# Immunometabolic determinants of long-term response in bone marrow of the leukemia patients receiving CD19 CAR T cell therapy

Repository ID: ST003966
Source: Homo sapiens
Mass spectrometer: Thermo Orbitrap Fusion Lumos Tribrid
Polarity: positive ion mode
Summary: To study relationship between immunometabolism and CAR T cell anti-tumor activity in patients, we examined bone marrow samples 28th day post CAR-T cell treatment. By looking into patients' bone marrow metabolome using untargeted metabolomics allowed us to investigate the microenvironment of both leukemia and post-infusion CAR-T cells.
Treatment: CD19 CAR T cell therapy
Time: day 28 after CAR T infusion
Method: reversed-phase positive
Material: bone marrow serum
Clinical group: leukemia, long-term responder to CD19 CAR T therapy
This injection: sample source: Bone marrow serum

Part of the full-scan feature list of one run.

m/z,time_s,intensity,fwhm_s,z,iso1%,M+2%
344.9220,789,7.1e5,5,-,-,-
314.0300,789,3.8e6,7,-,-,-
526.2998,789,3.6e6,5,2,35,-
317.6600,789,3.4e6,7,-,-,-
368.8414,789,3.2e6,5,3,102,-
240.0996,789,3.0e6,8,-,-,-
318.1598,789,2.5e6,8,-,-,-
627.7226,789,2.1e6,4,2,78,-
315.0278,789,2.0e6,7,-,-,-
340.1226,789,1.9e6,4,-,-,-
543.2728,789,1.6e6,6,-,-,-
618.2371,789,1.5e6,5,2,49,-
362.8507,789,1.4e6,6,-,-,-
356.0542,789,1.4e6,8,-,-,-
552.9256,789,1.3e6,4,1,53,-
396.2182,789,1.2e6,9,-,-,-
553.5925,789,8.8e5,3,3,76,-
780.5530,789,8.5e5,7,-,-,-
360.0348,789,8.4e5,3,-,-,-
175.9546,789,8.2e5,8,-,-,-
675.9127,789,6.1e5,4,-,-,-
535.7879,789,6.1e5,3,-,-,-
572.3707,790,2.4e6,7,1,35,-
277.1325,790,1.9e6,6,-,-,-
124.0870,790,1.9e6,12,-,-,-
299.1436,790,1.7e6,6,-,-,-
285.9091,790,1.1e6,7,-,-,-
594.2835,790,1.0e6,7,-,-,-
537.8069,790,9.7e5,3,-,-,-
288.6405,790,9.6e5,7,-,-,-
286.1382,790,8.8e5,4,-,-,-
403.1496,790,8.3e5,3,-,-,-
398.7615,790,8.3e5,4,-,-,-
403.8161,790,6.2e5,4,-,-,-
551.2598,790,6.0e5,4,-,-,-
184.4856,790,5.7e5,4,-,-,-
772.4652,790,5.4e6,5,2,85,-
552.2593,790,4.2e6,8,-,-,-
580.2921,790,4.1e6,8,1,33,-
798.5640,790,2.8e6,11,1,59,-
771.9655,790,2.7e6,8,-,-,-
369.5074,790,2.5e6,3,-,-,-
543.7730,790,2.2e6,5,2,88,-
762.9795,790,1.7e6,7,2,93,-
280.1714,790,1.7e6,4,-,-,-
112.9667,790,1.6e6,33,-,-,-
318.6094,790,1.5e6,7,-,-,-
782.5685,790,1.3e6,12,-,-,-
140.9617,790,1.3e6,10,-,-,-
785.5875,790,1.2e6,8,-,-,-
538.3143,790,1.1e6,4,-,-,-
572.2604,790,1.0e6,4,-,-,-
181.9884,790,9.7e5,8,-,-,-
195.1226,790,8.1e5,8,-,-,-
285.6389,790,6.6e5,6,-,-,-
289.6787,790,6.1e5,4,-,-,-
478.3291,791,5.1e6,10,1,28,-
178.2875,791,3.3e6,3,-,-,-
774.5634,791,2.6e6,10,1,54,-
520.3396,791,1.9e6,13,1,37,-
800.5777,791,1.9e6,15,1,56,-
1020.1302,791,1.8e6,4,2,116,-
1048.5886,791,1.6e6,3,-,-,-
182.9619,791,1.2e6,23,-,-,-
554.7580,791,1.2e6,5,2,93,-
507.8256,791,7.5e5,5,-,-,-
497.2315,791,6.1e5,3,-,-,-
184.0734,791,2.8e6,11,-,-,-
295.6484,791,2.1e6,8,-,-,-
546.3549,791,1.9e6,12,-,-,-
592.2650,791,1.6e6,10,-,-,-
800.4250,791,1.6e6,4,2,152,-
353.6134,791,1.0e6,3,-,-,-
1021.1326,792,1.4e6,3,-,-,-
354.1128,792,1.3e6,6,-,-,-
621.2449,792,1.0e6,3,-,-,-
703.5751,792,5.7e5,3,-,-,-
195.9935,793,4.0e6,13,-,-,-
119.0136,793,3.8e6,7,-,-,-
178.9908,793,1.6e6,18,-,-,-
172.9774,793,1.1e6,3,-,-,-
108.0228,793,1.0e6,7,-,-,-
595.2649,793,7.9e5,4,-,-,-
496.3066,793,4.2e6,7,-,-,-
591.2625,793,3.9e6,7,-,-,-
154.9669,793,2.4e6,12,-,-,-
130.5216,793,1.0e6,6,-,-,-
289.1771,794,1.9e6,9,-,-,-
534.2956,794,1.6e6,8,-,-,-
1013.6539,794,1.3e6,5,-,-,-
523.3000,794,1.2e6,15,-,-,-
125.9641,794,1.1e6,31,-,-,-
459.2485,795,1.1e6,6,-,-,-
150.9958,795,1.1e6,12,-,-,-
167.9985,795,1.8e6,27,-,-,-
824.5802,795,1.3e6,11,-,-,-
110.0084,795,1.0e6,8,-,-,-
149.9880,796,1.9e6,14,-,-,-
126.9719,797,4.7e6,22,-,-,-
178.2892,797,2.5e6,10,-,-,-
